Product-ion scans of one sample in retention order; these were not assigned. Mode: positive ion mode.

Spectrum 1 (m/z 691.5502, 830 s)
#Mass | Height
691.552 | 100
688.558 | 15
689.576 | 11
689.464 | 8
687.554 | 8
549.483 | 5
631.469 | 5
161.135 | 3
223.128 | 3
405.294 | 3
187.144 | 3
227.177 | 3
587.477 | 3
661.342 | 3

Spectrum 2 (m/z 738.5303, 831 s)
#Mass | Height
480.279 | 100
126.021 | 57
498.293 | 41
554.380 | 34
462.270 | 33
481.280 | 32
499.300 | 31
355.269 | 29
117.088 | 28
305.871 | 25
735.585 | 25
467.310 | 25
337.251 | 22
735.492 | 20

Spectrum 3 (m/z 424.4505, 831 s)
#Mass | Height
424.450 | 100
284.299 | 7
172.166 | 4
303.944 | 4
175.146 | 3
422.324 | 3
422.222 | 3
200.204 | 3
190.894 | 3
353.225 | 3
402.235 | 3
201.203 | 2
336.020 | 2
347.217 | 2

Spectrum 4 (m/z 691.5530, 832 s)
#Mass | Height
691.543 | 100
689.569 | 29
688.548 | 16
418.792 | 7
101.075 | 7
689.467 | 7
276.163 | 6
124.087 | 6
657.474 | 6
409.246 | 5
560.487 | 5
86.096 | 5
687.747 | 5
287.251 | 5

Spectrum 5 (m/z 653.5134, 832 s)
#Mass | Height
653.513 | 100
346.248 | 8
586.521 | 4
651.506 | 4
345.239 | 2
247.167 | 2
587.530 | 2
289.179 | 2
347.245 | 2
233.146 | 1
649.778 | 1
189.127 | 1
307.263 | 1
651.424 | 1

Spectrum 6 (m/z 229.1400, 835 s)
#Mass | Height
229.142 | 100
163.966 | 10
145.952 | 9
181.968 | 9
184.889 | 9
118.972 | 8
182.886 | 7
148.079 | 7
149.074 | 7
186.979 | 6
211.123 | 5

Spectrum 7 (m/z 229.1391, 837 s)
#Mass | Height
229.138 | 100
181.970 | 12
186.047 | 9
184.891 | 8
145.951 | 8
119.974 | 7
163.957 | 7
190.096 | 7
200.968 | 7
186.976 | 6
202.076 | 6
149.069 | 4

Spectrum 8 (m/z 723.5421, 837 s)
#Mass | Height
723.540 | 100
364.271 | 4
361.270 | 4
721.575 | 4
476.814 | 3
175.084 | 3
178.120 | 3
720.529 | 3
101.071 | 3
158.054 | 3
161.023 | 3
121.103 | 3
361.225 | 3
362.293 | 3

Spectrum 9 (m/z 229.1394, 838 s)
#Mass | Height
229.139 | 100
181.981 | 12
131.964 | 11
142.993 | 10
211.119 | 10
204.980 | 5

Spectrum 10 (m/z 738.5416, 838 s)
#Mass | Height
480.278 | 100
498.295 | 33
355.257 | 25
337.251 | 23
481.288 | 22
462.274 | 20
233.184 | 16
126.019 | 15
735.563 | 15
438.292 | 14
159.115 | 13
735.486 | 13
409.276 | 13
244.165 | 13

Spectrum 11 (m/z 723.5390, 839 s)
#Mass | Height
723.536 | 100
721.592 | 5
720.573 | 5
361.278 | 4
721.443 | 4
653.522 | 3
587.465 | 3
639.530 | 3
721.533 | 3
101.096 | 3
719.817 | 3
233.171 | 2
95.087 | 2
291.210 | 2

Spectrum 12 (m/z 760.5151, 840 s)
#Mass | Height
760.516 | 100
148.004 | 76
502.261 | 35
520.270 | 23
503.259 | 15
691.553 | 12
521.268 | 11
149.997 | 10
395.250 | 9
149.008 | 8
520.228 | 7
758.474 | 7
692.565 | 6
742.497 | 6

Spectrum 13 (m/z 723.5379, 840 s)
#Mass | Height
723.538 | 100
721.541 | 10
657.478 | 9
361.273 | 8
721.462 | 8
587.472 | 7
587.513 | 7
721.599 | 7
588.479 | 6
721.122 | 5
720.641 | 5
124.999 | 5
719.846 | 5
364.250 | 4

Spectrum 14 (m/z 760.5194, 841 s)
#Mass | Height
760.513 | 100
148.002 | 68
502.256 | 32
520.272 | 30
521.268 | 11
395.259 | 10
503.261 | 5
522.281 | 5
484.245 | 5
757.181 | 5
105.987 | 4
757.468 | 4
757.603 | 4
691.541 | 3

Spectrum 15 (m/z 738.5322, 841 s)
#Mass | Height
480.275 | 100
126.022 | 69
481.273 | 29
462.268 | 27
337.250 | 26
498.286 | 23
371.236 | 19
735.483 | 18
117.092 | 17
331.225 | 17
481.237 | 17
467.306 | 16
186.122 | 15
447.290 | 15

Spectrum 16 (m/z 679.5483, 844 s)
#Mass | Height
679.548 | 100
613.476 | 18
614.481 | 9
677.508 | 6
676.562 | 5
677.403 | 4
537.497 | 3
676.531 | 3
194.128 | 3
677.447 | 3
90.977 | 3
676.462 | 3
677.560 | 2
668.596 | 2

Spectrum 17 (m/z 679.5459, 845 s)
#Mass | Height
679.546 | 100
613.484 | 19
614.483 | 7
677.502 | 4
676.583 | 3
677.556 | 3
339.252 | 3
676.475 | 3
677.398 | 2
677.451 | 2
676.550 | 2
537.468 | 2
205.159 | 2
643.504 | 2

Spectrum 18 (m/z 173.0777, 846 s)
#Mass | Height
173.077 | 100
130.061 | 18
133.902 | 12
149.038 | 6

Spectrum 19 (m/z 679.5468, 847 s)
#Mass | Height
679.549 | 100
613.482 | 12
677.508 | 6
339.243 | 3
614.488 | 3
90.979 | 3
676.571 | 3
538.487 | 3
148.846 | 2
340.258 | 2
351.242 | 2
371.230 | 2
676.436 | 2
537.499 | 2

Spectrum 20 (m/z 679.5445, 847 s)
#Mass | Height
679.545 | 100
613.481 | 16
677.446 | 7
537.493 | 5
676.552 | 5
614.496 | 5
676.465 | 3
677.518 | 3
612.533 | 2
289.181 | 2
386.270 | 2
365.299 | 2
215.104 | 2
613.396 | 2

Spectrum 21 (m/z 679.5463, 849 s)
#Mass | Height
679.547 | 100
613.477 | 37
614.482 | 12
676.465 | 6
677.527 | 5
677.447 | 5
339.251 | 5
677.410 | 4
538.483 | 3
179.174 | 3
676.551 | 3
217.009 | 3
615.502 | 3
132.101 | 2

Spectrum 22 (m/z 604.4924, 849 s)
#Mass | Height
604.490 | 100
601.502 | 11
601.492 | 11
602.531 | 5
229.026 | 5
349.283 | 5
405.232 | 5
178.058 | 4
552.266 | 4
424.820 | 4
294.175 | 4
601.431 | 3
325.218 | 3
347.283 | 3

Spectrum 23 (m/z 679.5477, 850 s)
#Mass | Height
679.548 | 100
613.483 | 18
676.566 | 5
614.486 | 4
537.495 | 4
614.469 | 3
339.236 | 2
677.508 | 2
429.281 | 2
269.143 | 2
324.211 | 2
132.100 | 2
331.257 | 2
463.415 | 2

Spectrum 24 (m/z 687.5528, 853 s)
#Mass | Height
687.555 | 100
685.536 | 13
101.069 | 4
685.433 | 4
339.158 | 3
448.379 | 3
454.843 | 3
685.598 | 3
445.361 | 3
325.265 | 2
137.056 | 2
554.361 | 2
593.492 | 2
185.834 | 2

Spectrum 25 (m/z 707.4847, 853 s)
#Mass | Height
639.496 | 100
640.499 | 40
705.545 | 16
641.503 | 9
704.548 | 8
184.080 | 5
638.521 | 5
184.057 | 5
566.543 | 4
704.586 | 4
103.024 | 4
373.105 | 4
584.738 | 4
639.117 | 4

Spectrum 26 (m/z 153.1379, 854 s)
#Mass | Height
153.138 | 100
93.070 | 5

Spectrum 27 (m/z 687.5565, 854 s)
#Mass | Height
687.554 | 100
685.545 | 27
685.467 | 7
685.430 | 6
488.421 | 5
684.547 | 4
686.011 | 4
538.967 | 4
102.120 | 3
546.407 | 3
614.512 | 3
184.077 | 3
264.162 | 3
449.030 | 3

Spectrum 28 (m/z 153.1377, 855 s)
#Mass | Height
153.138 | 100
152.115 | 30
153.097 | 8
152.077 | 5

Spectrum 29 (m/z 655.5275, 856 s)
#Mass | Height
653.512 | 100
655.526 | 92
344.230 | 5

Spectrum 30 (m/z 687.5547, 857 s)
#Mass | Height
687.554 | 100
685.540 | 36
350.208 | 4
409.264 | 3
683.572 | 3
545.416 | 3
685.432 | 3
684.645 | 3
177.059 | 3
685.475 | 3
684.682 | 3
160.111 | 2
599.537 | 2
570.702 | 2

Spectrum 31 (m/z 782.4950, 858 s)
#Mass | Height
782.494 | 100
639.505 | 5
779.624 | 5
764.531 | 4
779.513 | 4
611.492 | 4
778.634 | 4
264.267 | 4
778.591 | 4
614.493 | 3
299.231 | 3
124.085 | 3
780.603 | 2
640.491 | 2

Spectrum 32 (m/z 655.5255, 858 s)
#Mass | Height
655.529 | 100
653.512 | 81
344.234 | 3
652.466 | 3

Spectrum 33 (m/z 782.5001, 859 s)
#Mass | Height
782.496 | 100
778.610 | 5
764.563 | 4
639.518 | 4
779.604 | 4
640.503 | 3
262.251 | 3
780.596 | 3
764.860 | 2
779.337 | 2
444.923 | 2
542.253 | 2
613.149 | 2
380.231 | 2

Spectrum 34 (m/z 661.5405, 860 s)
#Mass | Height
661.539 | 100
658.544 | 60
659.505 | 17
263.162 | 16
659.562 | 11
657.543 | 8
591.480 | 5
659.404 | 5
264.159 | 4
177.116 | 4
522.434 | 3
422.368 | 3
513.890 | 3
81.070 | 3

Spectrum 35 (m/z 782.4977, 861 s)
#Mass | Height
782.500 | 100
779.551 | 3
780.909 | 2
542.238 | 2
611.511 | 2
639.493 | 2
431.104 | 2
686.432 | 2
779.619 | 1
613.378 | 1
256.757 | 1
612.508 | 1
505.336 | 1
660.526 | 1

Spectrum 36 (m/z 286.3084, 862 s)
#Mass | Height
286.312 | 100
261.892 | 45
243.893 | 22
251.915 | 20
279.908 | 18
240.874 | 11
187.052 | 10
256.888 | 9
210.124 | 8
281.915 | 8
118.965 | 7
222.863 | 5

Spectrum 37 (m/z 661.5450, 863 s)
#Mass | Height
658.548 | 100
661.535 | 92
659.547 | 27
657.529 | 18
263.162 | 12
561.452 | 12
127.119 | 7
461.410 | 5
271.066 | 5
295.158 | 5
347.253 | 5
562.474 | 5
659.424 | 4
331.264 | 4

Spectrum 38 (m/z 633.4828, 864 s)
#Mass | Height
633.483 | 100
631.525 | 45
630.522 | 16
326.223 | 8
235.171 | 7
567.459 | 6
567.489 | 5
324.205 | 5
402.334 | 4
214.092 | 4
311.259 | 4
322.195 | 4
375.337 | 4
464.869 | 4

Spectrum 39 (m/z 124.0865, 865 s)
#Mass | Height
124.086 | 100
83.053 | 1

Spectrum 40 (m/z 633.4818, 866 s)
#Mass | Height
633.483 | 100
631.527 | 33
630.531 | 14
324.202 | 12
123.113 | 8
568.470 | 7
267.138 | 6
241.117 | 6
299.066 | 5
268.139 | 5
489.442 | 4
570.557 | 4
435.397 | 4
586.511 | 4

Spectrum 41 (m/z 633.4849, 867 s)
#Mass | Height
633.483 | 100
631.525 | 27
630.518 | 14
324.200 | 6
267.138 | 5
554.265 | 4
631.435 | 4
116.991 | 4
326.220 | 4
630.586 | 4
567.468 | 4
630.477 | 4
283.165 | 3
121.104 | 3

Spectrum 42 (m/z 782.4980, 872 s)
#Mass | Height
782.497 | 100
124.087 | 20
125.089 | 3
779.499 | 3
542.255 | 2
664.435 | 2
780.545 | 2
648.430 | 2
764.182 | 2
623.772 | 1
521.515 | 1
380.256 | 1
725.602 | 1
605.647 | 1

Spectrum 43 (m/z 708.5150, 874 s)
#Mass | Height
708.512 | 100
663.455 | 69
439.203 | 59
495.268 | 48
664.456 | 47
607.394 | 34
551.327 | 33
608.393 | 28
552.331 | 15
327.077 | 15
440.206 | 14
383.144 | 11
496.273 | 11
495.198 | 11

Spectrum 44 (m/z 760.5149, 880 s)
#Mass | Height
148.003 | 100
101.070 | 67
760.519 | 64
520.267 | 21
502.257 | 21
184.071 | 17
521.275 | 15
484.266 | 12
186.076 | 10
395.256 | 8
204.092 | 8
355.261 | 7
503.273 | 7
502.189 | 6

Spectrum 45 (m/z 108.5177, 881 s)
#Mass | Height
106.015 | 100
98.012 | 65
96.013 | 43
98.002 | 43
107.016 | 39
97.010 | 38
80.939 | 33
105.124 | 27
88.005 | 22
99.989 | 11

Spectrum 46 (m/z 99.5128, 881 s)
#Mass | Height
97.010 | 100
88.006 | 39
98.007 | 22
89.002 | 8
83.997 | 3

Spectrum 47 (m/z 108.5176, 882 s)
#Mass | Height
87.005 | 100
98.014 | 97
96.009 | 44
97.010 | 37
86.006 | 26
95.993 | 21
106.013 | 20
105.008 | 17
97.946 | 14
89.004 | 12
90.999 | 11
100.974 | 10
107.017 | 9
79.987 | 8

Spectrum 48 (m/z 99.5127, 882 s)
#Mass | Height
97.010 | 100
88.006 | 39
98.007 | 12
89.005 | 11
87.004 | 9
96.010 | 8
92.949 | 5
93.003 | 4
89.999 | 4
96.987 | 3

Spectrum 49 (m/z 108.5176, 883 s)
#Mass | Height
87.005 | 100
96.010 | 48
98.014 | 21
99.014 | 8
95.014 | 8
86.010 | 7
78.001 | 6
99.949 | 5
105.013 | 5
97.008 | 3
91.004 | 3

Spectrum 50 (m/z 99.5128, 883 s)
#Mass | Height
87.005 | 100
97.010 | 100
88.006 | 44
96.010 | 29
89.002 | 19
98.008 | 15
90.948 | 11
79.002 | 11
78.990 | 4
77.980 | 4

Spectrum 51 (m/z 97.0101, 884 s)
#Mass | Height
87.004 | 100
86.008 | 13
77.980 | 5
88.004 | 5
88.954 | 4
89.950 | 4
90.949 | 4

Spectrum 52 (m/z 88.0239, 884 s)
#Mass | Height
86.009 | 100
78.000 | 43
85.969 | 19
77.022 | 15
86.077 | 6

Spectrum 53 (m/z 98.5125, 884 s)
#Mass | Height
96.009 | 100
87.005 | 61
97.011 | 34
86.007 | 15
95.012 | 11
90.948 | 8
88.007 | 7
88.954 | 5

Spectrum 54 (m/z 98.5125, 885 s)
#Mass | Height
87.005 | 100
96.010 | 84
97.009 | 9
90.949 | 6
86.007 | 5
78.000 | 4
88.005 | 4
82.997 | 3

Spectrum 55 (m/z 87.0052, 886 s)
#Mass | Height
87.005 | 100
77.003 | 35
82.983 | 29
85.006 | 13

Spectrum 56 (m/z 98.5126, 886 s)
#Mass | Height
87.005 | 100
96.010 | 91
86.008 | 12
78.000 | 11
95.011 | 9
90.949 | 7
97.009 | 4
90.007 | 3

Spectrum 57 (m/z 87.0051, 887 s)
#Mass | Height
87.004 | 100
84.017 | 42
75.011 | 24
77.002 | 23
85.008 | 18
84.960 | 14

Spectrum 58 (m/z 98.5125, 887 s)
#Mass | Height
87.005 | 100
96.010 | 81
78.000 | 7
95.012 | 5
90.949 | 4
97.010 | 4

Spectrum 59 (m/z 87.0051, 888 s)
#Mass | Height
87.004 | 100
77.001 | 50
75.012 | 32

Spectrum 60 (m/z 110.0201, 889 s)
#Mass | Height
87.005 | 100
96.010 | 73
99.014 | 29
78.000 | 12
98.014 | 10
86.007 | 7
105.014 | 7
99.948 | 5
95.012 | 5
97.010 | 4
90.948 | 4
108.019 | 4

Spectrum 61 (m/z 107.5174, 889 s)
#Mass | Height
86.008 | 100
95.012 | 83
96.009 | 35
93.024 | 16
87.005 | 15
99.015 | 14
84.017 | 13
105.017 | 12
77.004 | 12
102.021 | 12
88.953 | 11
104.011 | 8
94.019 | 7
97.017 | 5

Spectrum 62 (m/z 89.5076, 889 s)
#Mass | Height
87.005 | 100
78.000 | 8
86.007 | 7

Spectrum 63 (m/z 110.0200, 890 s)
#Mass | Height
87.005 | 100
96.010 | 53
99.013 | 31
98.014 | 11
78.000 | 9
105.015 | 5
97.010 | 5
86.008 | 5
99.948 | 4
95.013 | 3
110.021 | 3

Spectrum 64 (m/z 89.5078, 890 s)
#Mass | Height
87.005 | 100
78.000 | 8
86.007 | 6

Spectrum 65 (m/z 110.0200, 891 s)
#Mass | Height
87.005 | 100
96.010 | 81
99.013 | 37
98.014 | 16
78.000 | 11
86.008 | 7
105.015 | 7
99.949 | 5
97.010 | 5
95.012 | 4
108.019 | 4
110.019 | 4

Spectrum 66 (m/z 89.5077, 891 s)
#Mass | Height
87.005 | 100
86.008 | 7
78.000 | 7

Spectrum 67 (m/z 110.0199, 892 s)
#Mass | Height
87.005 | 100
96.010 | 63
99.014 | 42
78.000 | 9
98.014 | 8
95.012 | 6
105.015 | 6
86.007 | 5
97.010 | 4
108.019 | 4
99.948 | 3

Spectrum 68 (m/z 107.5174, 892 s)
#Mass | Height
86.008 | 100
95.012 | 84
96.011 | 31
104.017 | 19
99.088 | 14
94.899 | 10
77.003 | 10
93.020 | 10
84.019 | 9
75.012 | 9
90.949 | 9
87.004 | 8
98.014 | 8
102.027 | 7

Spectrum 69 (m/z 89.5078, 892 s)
#Mass | Height
87.005 | 100
86.008 | 12
78.001 | 7

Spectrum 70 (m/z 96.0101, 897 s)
#Mass | Height
87.006 | 100
96.010 | 51
86.007 | 11
77.998 | 7
90.950 | 6

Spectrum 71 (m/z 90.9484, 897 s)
#Mass | Height
87.005 | 100
90.947 | 12
82.998 | 5
79.019 | 4
87.098 | 3

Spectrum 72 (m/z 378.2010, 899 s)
#Mass | Height
355.191 | 100
335.168 | 22
356.193 | 19
337.174 | 14
134.988 | 14
339.179 | 13
354.200 | 12
138.979 | 11
114.979 | 11
140.999 | 11
165.005 | 10
154.998 | 9
162.883 | 8
245.803 | 8

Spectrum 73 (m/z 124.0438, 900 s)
#Mass | Height
113.963 | 100
99.949 | 45
84.960 | 23
100.944 | 21
90.949 | 19
80.051 | 14
117.960 | 13
115.946 | 8
115.963 | 7
100.028 | 5
78.037 | 4
102.934 | 4
109.944 | 4
114.011 | 4

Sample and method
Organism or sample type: Mus musculus
MS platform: maXis
Preparation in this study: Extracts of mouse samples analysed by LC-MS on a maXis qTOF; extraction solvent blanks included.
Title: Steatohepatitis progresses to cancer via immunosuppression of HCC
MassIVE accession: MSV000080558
